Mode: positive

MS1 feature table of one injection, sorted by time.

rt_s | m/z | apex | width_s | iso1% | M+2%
564 | 236.073 | 3.7e3 | 7 | - | -
566 | 236.070 | 3.7e3 | 3 | - | -
566 | 230.141 | 2.4e3 | 5 | - | -
567 | 220.026 | 5.1e3 | 5 | - | -
568 | 429.370 | 2.3e3 | 3 | 34 | -
568 | 229.142 | 8.0e3 | 4 | - | -
570 | 312.328 | 9.0e3 | 3 | - | -
570 | 280.097 | 7.6e3 | 1 | - | -
570 | 141.001 | 6.9e3 | 2 | - | -
570 | 316.929 | 5.1e3 | 2 | - | -
570 | 167.993 | 4.6e3 | 2 | - | -
570 | 382.314 | 2.8e3 | 2 | - | -
570 | 225.197 | 2.2e3 | 2 | - | -
570 | 302.080 | 2.1e3 | 1 | - | -
571 | 220.023 | 5.5e3 | 5 | 16 | -
571 | 123.091 | 1.3e4 | 146 | - | -
572 | 229.139 | 8.5e3 | 12 | - | -
573 | 230.141 | 2.5e3 | 4 | - | -
574 | 553.628 | 5.0e3 | 2 | - | -
574 | 569.368 | 4.6e3 | 4 | 31 | 19
574 | 781.559 | 3.6e3 | 2 | - | -
574 | 220.026 | 5.1e3 | 2 | - | -
576 | 163.096 | 2.8e3 | 3 | - | -
577 | 229.142 | 7.7e3 | 8 | - | -
577 | 236.073 | 4.2e3 | 3 | - | -
577 | 218.151 | 2.3e3 | 15 | - | -
577 | 577.411 | 2.0e3 | 5 | - | -
578 | 137.107 | 4.1e3 | 149 | - | -
578 | 220.023 | 5.4e3 | 6 | - | -
578 | 236.070 | 3.9e3 | 2 | - | -
578 | 559.517 | 2.2e3 | 7 | 37 | -
578 | 781.555 | 3.3e3 | 16 | - | -
579 | 248.059 | 3.5e3 | 3 | - | -
580 | 472.365 | 2.0e3 | 13 | - | -
584 | 236.073 | 4.2e3 | 4 | - | -
584 | 204.124 | 2.0e3 | 46 | - | -
585 | 236.070 | 4.3e3 | 2 | - | -
586 | 229.142 | 7.6e3 | 5 | - | -
586 | 220.023 | 5.2e3 | 4 | - | -
589 | 164.118 | 3.1e3 | 93 | - | -
591 | 338.338 | 2.2e3 | 7 | - | -
592 | 428.335 | 2.3e3 | 39 | - | -
592 | 472.359 | 2.0e3 | 2 | - | -
592 | 784.581 | 2.8e3 | 29 | - | -
593 | 416.365 | 7.3e3 | 5 | 28 | 4
593 | 415.357 | 2.1e3 | 4 | - | -
594 | 781.546 | 2.7e3 | 4 | - | -
594 | 218.151 | 2.5e3 | 8 | - | -
595 | 236.073 | 4.7e3 | 11 | - | -
596 | 229.139 | 8.2e3 | 9 | - | -
596 | 230.144 | 2.5e3 | 7 | - | -
596 | 664.456 | 2.2e3 | 2 | - | -
596 | 472.365 | 2.2e3 | 7 | - | -
597 | 230.141 | 2.4e3 | 3 | - | -
597 | 218.148 | 2.3e3 | 3 | - | -
598 | 218.151 | 2.5e3 | 2 | - | -
600 | 332.333 | 1.3e4 | 2 | - | -
600 | 312.329 | 8.9e3 | 1 | - | -
600 | 393.215 | 8.8e3 | 3 | - | -
600 | 310.312 | 6.8e3 | 1 | - | -
600 | 167.995 | 4.8e3 | 3 | - | -
600 | 122.096 | 2.5e3 | 71 | - | -
601 | 781.553 | 3.5e3 | 24 | - | -
601 | 220.023 | 6.3e3 | 43 | - | -
601 | 109.076 | 5.7e3 | 173 | - | -
602 | 832.579 | 5.6e3 | 24 | 51 | -
602 | 338.342 | 2.8e3 | 28 | - | -
602 | 217.104 | 1.3e4 | 81 | - | -
603 | 664.463 | 2.9e3 | 55 | - | -
603 | 759.570 | 2.5e3 | 23 | - | -
603 | 641.511 | 2.3e3 | 7 | - | -
604 | 236.073 | 5.0e3 | 7 | - | -
605 | 230.141 | 2.8e3 | 3 | - | -
605 | 236.070 | 4.9e3 | 2 | - | -
606 | 722.552 | 6.1e3 | 4 | 42 | 8
606 | 247.167 | 3.3e3 | 45 | - | -
606 | 354.282 | 2.2e3 | 44 | - | -
607 | 428.335 | 2.7e3 | 23 | 38 | -
607 | 230.138 | 2.6e3 | 3 | - | -
608 | 194.153 | 9.5e3 | 65 | - | -
609 | 518.494 | 2.5e3 | 4 | 45 | 19
609 | 236.070 | 5.0e3 | 3 | - | -
610 | 558.484 | 3.9e3 | 4 | - | -
610 | 149.081 | 5.7e3 | 116 | - | -
610 | 230.141 | 2.8e3 | 14 | - | -
611 | 152.118 | 2.9e3 | 81 | - | -
612 | 218.151 | 2.9e3 | 21 | - | -
613 | 430.378 | 1.4e4 | 4 | 26 | -
613 | 472.364 | 2.7e3 | 27 | - | -
613 | 248.055 | 4.0e3 | 38 | - | -
613 | 245.099 | 2.8e3 | 59 | - | -
613 | 533.388 | 2.8e3 | 42 | - | -
614 | 811.602 | 3.2e3 | 25 | - | -
614 | 362.922 | 2.0e3 | 17 | - | -
614 | 788.621 | 2.8e3 | 10 | - | -
615 | 664.460 | 3.0e3 | 7 | 38 | -
615 | 139.096 | 2.7e3 | 27 | - | -
615 | 338.340 | 2.7e3 | 22 | - | -
622 | 236.070 | 5.1e3 | 7 | - | -
622 | 362.929 | 2.1e3 | 3 | - | -
623 | 236.073 | 5.5e3 | 3 | - | -
623 | 218.148 | 2.5e3 | 1 | - | -
624 | 788.619 | 2.9e3 | 4 | - | -
624 | 781.548 | 2.0e3 | 6 | - | -
625 | 139.098 | 2.2e3 | 3 | - | -
625 | 236.073 | 5.1e3 | 3 | - | -
626 | 229.142 | 8.2e3 | 2 | - | -
626 | 533.387 | 2.3e3 | 5 | - | -
626 | 362.928 | 2.1e3 | 2 | - | -
628 | 362.922 | 2.2e3 | 3 | - | -
628 | 236.070 | 5.2e3 | 4 | - | -
628 | 235.043 | 2.5e3 | 12 | - | -
629 | 312.150 | 2.5e3 | 5 | - | -
629 | 164.116 | 3.5e3 | 6 | - | -
629 | 152.118 | 2.9e3 | 5 | - | -
629 | 167.153 | 2.9e3 | 1 | - | -
630 | 338.345 | 9.1e3 | 2 | - | -
630 | 280.099 | 7.3e3 | 1 | - | -
630 | 393.215 | 7.1e3 | 1 | - | -
630 | 167.993 | 5.1e3 | 1 | - | -
630 | 370.355 | 5.0e3 | 1 | - | -
630 | 262.129 | 2.9e3 | 2 | - | -
630 | 205.108 | 2.3e3 | 4 | - | -
631 | 138.102 | 9.0e3 | 146 | - | -
631 | 216.125 | 2.0e3 | 4 | - | -
631 | 215.092 | 2.0e3 | 23 | - | -
631 | 150.102 | 6.5e3 | 16 | - | -
631 | 724.568 | 2.5e3 | 5 | - | -
631 | 133.073 | 2.2e3 | 35 | - | -
631 | 126.066 | 2.1e3 | 20 | - | -
632 | 97.075 | 7.5e3 | 5 | - | -
633 | 152.089 | 2.1e3 | 3 | - | -
634 | 280.095 | 2.0e3 | 2 | - | -
635 | 185.114 | 8.6e3 | 70 | - | -
635 | 437.190 | 4.8e3 | 5 | - | -
635 | 425.215 | 4.1e3 | 3 | - | -
635 | 338.340 | 4.1e3 | 4 | - | -
635 | 337.104 | 3.0e3 | 3 | - | -
635 | 243.941 | 2.3e3 | 3 | - | -
635 | 121.965 | 1.4e4 | 2 | - | -
635 | 359.239 | 1.4e4 | 3 | - | -
635 | 166.106 | 1.3e4 | 15 | - | -
635 | 149.931 | 8.8e3 | 2 | - | -
635 | 326.875 | 7.1e3 | 3 | - | -
635 | 123.963 | 6.7e3 | 2 | - | -
635 | 301.076 | 6.0e3 | 3 | 22 | -
635 | 100.111 | 5.4e3 | 6 | - | -
635 | 316.930 | 4.3e3 | 2 | - | -
635 | 441.297 | 4.0e3 | 3 | - | -
635 | 447.901 | 3.8e3 | 3 | - | -
635 | 245.099 | 2.5e3 | 4 | - | -
635 | 517.387 | 2.3e3 | 3 | - | -
635 | 588.532 | 2.1e3 | 5 | - | -
635 | 428.333 | 2.0e3 | 3 | - | -
635 | 576.409 | 1.1e4 | 3 | - | -
635 | 148.087 | 1.0e4 | 3 | - | -
635 | 620.436 | 1.0e4 | 2 | - | -
635 | 532.383 | 9.7e3 | 3 | - | -
635 | 713.443 | 9.5e3 | 2 | 32 | -
635 | 189.113 | 6.7e3 | 7 | - | -
635 | 204.123 | 4.4e3 | 3 | - | -
635 | 177.113 | 4.3e3 | 8 | - | -
635 | 191.128 | 4.3e3 | 7 | - | -
635 | 605.437 | 3.2e3 | 3 | - | -
636 | 524.272 | 9.4e3 | 1 | - | -
636 | 231.138 | 8.9e3 | 3 | - | -
636 | 213.113 | 4.6e3 | 2 | - | -
636 | 162.102 | 4.4e3 | 179 | - | -
636 | 309.088 | 1.3e4 | 2 | - | -
636 | 910.511 | 1.1e4 | 2 | - | -
636 | 311.085 | 5.7e3 | 1 | - | -
636 | 257.939 | 1.2e4 | 3 | - | -
636 | 828.538 | 1.1e4 | 2 | - | -
636 | 894.541 | 1.0e4 | 2 | - | -
636 | 856.577 | 1.0e4 | 2 | - | -
636 | 416.779 | 9.8e3 | 2 | - | -
636 | 785.073 | 8.3e3 | 2 | - | -
636 | 268.060 | 7.8e3 | 1 | - | -
636 | 738.531 | 5.2e3 | 2 | - | -
636 | 364.257 | 1.4e4 | 2 | - | -
636 | 730.584 | 1.4e4 | 2 | - | -
636 | 403.769 | 1.4e4 | 1 | - | -
636 | 776.555 | 1.4e4 | 2 | - | -
636 | 765.062 | 1.4e4 | 1 | 46 | -
636 | 386.761 | 1.4e4 | 2 | - | -
636 | 477.754 | 1.4e4 | 2 | - | -
636 | 383.786 | 1.3e4 | 2 | 67 | -
636 | 777.552 | 1.3e4 | 2 | - | -
636 | 464.748 | 1.3e4 | 2 | - | -
636 | 594.486 | 1.3e4 | 2 | - | -
636 | 763.608 | 1.2e4 | 2 | - | -
636 | 476.309 | 1.2e4 | 2 | - | -
636 | 331.843 | 1.1e4 | 2 | - | -
636 | 370.747 | 1.1e4 | 2 | - | -
636 | 490.811 | 1.1e4 | 2 | - | -
636 | 716.516 | 1.1e4 | 2 | - | -
636 | 282.907 | 1.0e4 | 4 | - | -
636 | 476.748 | 1.0e4 | 2 | - | -
636 | 361.272 | 1.0e4 | 2 | - | -
636 | 422.228 | 9.7e3 | 1 | 62 | -
